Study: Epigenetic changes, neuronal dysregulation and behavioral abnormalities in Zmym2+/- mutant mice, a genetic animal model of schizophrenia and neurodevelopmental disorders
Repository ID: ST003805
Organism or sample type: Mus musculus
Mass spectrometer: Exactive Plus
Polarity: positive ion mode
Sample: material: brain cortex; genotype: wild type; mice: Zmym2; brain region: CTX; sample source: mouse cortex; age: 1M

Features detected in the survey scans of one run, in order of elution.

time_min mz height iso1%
9.77 385.235 8.4e4 -
9.77 646.602 8.0e4 -
9.78 670.547 2.4e5 33
9.78 296.220 8.1e4 -
9.78 836.629 7.7e4 -
9.78 360.943 7.1e4 -
9.78 644.596 7.0e5 45
9.78 847.682 4.6e5 29
9.78 661.517 3.5e5 42
9.78 864.646 3.2e5 51
9.78 677.548 2.3e5 41
9.79 604.603 4.2e5 36
9.79 826.705 8.4e4 -
9.79 627.532 2.4e5 35
9.80 695.558 4.7e5 55
9.80 605.550 3.9e5 49
9.80 573.528 1.7e5 -
9.80 623.559 1.4e5 -
9.80 623.582 1.0e5 -
9.80 824.697 5.7e5 53
9.80 804.648 3.2e5 -
9.80 806.688 7.1e4 -
9.81 339.289 5.5e5 27
9.81 672.593 3.1e5 45
9.81 586.541 2.3e5 47
9.81 854.685 1.4e5 58
9.81 572.525 4.2e5 -
9.81 704.619 3.5e5 49
9.81 636.593 2.2e5 59
9.81 686.609 1.3e5 46
9.81 442.353 9.7e4 -
9.81 266.284 8.1e4 -
9.81 935.650 7.7e4 -
9.82 805.651 1.7e5 -
9.82 437.375 1.1e5 43
9.82 789.684 7.5e5 58
9.82 848.167 6.3e5 66
9.82 666.640 6.0e5 44
9.82 622.577 2.9e5 -
9.82 918.661 2.0e5 47
